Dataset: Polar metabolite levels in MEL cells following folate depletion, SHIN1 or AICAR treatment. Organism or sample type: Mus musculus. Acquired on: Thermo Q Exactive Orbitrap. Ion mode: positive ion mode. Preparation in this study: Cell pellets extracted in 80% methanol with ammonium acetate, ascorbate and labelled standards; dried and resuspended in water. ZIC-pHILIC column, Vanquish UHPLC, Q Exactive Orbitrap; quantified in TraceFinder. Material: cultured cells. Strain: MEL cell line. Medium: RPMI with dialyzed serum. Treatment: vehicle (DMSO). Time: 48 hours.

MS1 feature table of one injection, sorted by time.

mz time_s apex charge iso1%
213.088 522 9.9e5 - -
172.061 522 8.2e5 - -
124.073 522 3.7e5 - -
90.091 522 2.4e5 - -
432.155 525 8.6e5 1 14
78.067 525 8.2e5 - -
375.199 525 3.8e5 - -
349.117 525 3.6e5 - -
112.087 525 2.5e5 - -
189.135 525 2.4e5 - -
412.118 525 2.4e5 - -
332.147 526 9.1e5 1 12
110.071 527 1.7e6 - -
118.079 527 1.3e6 - -
279.159 527 4.6e5 - -
373.208 527 2.6e5 - -
352.088 527 2.6e5 - -
253.148 527 2.4e5 - -
251.124 529 1.3e6 - -
167.045 529 1.1e6 - -
401.137 529 6.5e5 - -
164.085 529 4.0e5 - -
333.086 530 5.1e5 - -
132.060 531 9.8e5 - -
258.149 531 5.1e5 - -
310.113 531 4.1e5 - -
307.040 531 4.0e5 - -
158.165 531 3.5e5 - -
402.133 534 2.0e6 1 14
261.117 534 1.7e6 - -
281.095 534 1.4e6 - -
261.605 534 1.3e6 - -
258.080 534 1.2e6 - -
98.984 534 6.7e5 - -
469.198 534 4.9e5 - -
144.982 534 4.2e5 - -
270.111 534 2.8e5 - -
468.155 534 2.4e5 - -
296.066 535 1.9e6 1 15
262.604 535 9.0e5 - -
261.180 535 4.9e5 - -
397.154 536 1.2e6 - -
698.266 536 1.0e6 - -
321.106 536 4.6e5 - -
396.158 536 3.4e5 - -
344.073 536 3.1e5 - -
445.163 536 2.4e5 - -
283.110 537 1.8e6 - -
261.172 537 7.2e5 - -
537.196 538 1.8e6 1 19
132.071 538 1.5e6 - -
432.144 538 1.2e6 - -
666.132 538 1.1e6 - -
133.063 538 7.8e5 - -
86.096 538 7.7e5 - -
269.095 538 7.7e5 - -
132.073 538 6.2e5 - -
523.200 538 6.0e5 - -
296.098 538 5.3e5 - -
132.025 538 5.0e5 - -
132.106 538 3.8e5 - -
258.088 540 1.8e6 - -
258.003 540 1.1e6 - -
446.160 540 7.8e5 - -
386.169 540 6.0e5 - -
194.078 540 4.3e5 - -
431.147 540 3.3e5 - -
87.064 540 2.8e5 - -
343.153 541 4.4e5 - -
380.112 543 9.0e5 1 22
159.077 543 8.6e5 - -
405.210 543 5.9e5 1 12
83.061 543 5.8e5 - -
440.061 543 5.2e5 1 18
414.065 543 3.6e5 - -
194.118 543 3.4e5 - -
337.090 543 3.0e5 - -
308.109 543 2.8e5 - -
334.124 543 2.4e5 - -
193.083 545 6.1e5 - -
198.124 545 3.0e5 - -
119.045 547 1.9e6 - -
252.144 547 1.8e6 - -
189.051 547 1.0e6 - -
171.040 547 5.6e5 - -
173.056 547 4.6e5 - -
147.095 547 4.6e5 - -
143.045 547 4.5e5 - -
398.111 547 4.3e5 - -
333.094 547 3.9e5 - -
118.066 547 3.7e5 - -
240.072 547 2.7e5 - -
304.114 547 2.6e5 - -
124.087 547 2.6e5 - -
328.186 547 2.5e5 - -
329.146 548 1.8e6 1 13
320.091 548 1.8e6 - -
201.051 549 5.2e5 - -
234.077 549 4.6e5 - -
186.040 549 3.8e5 - -
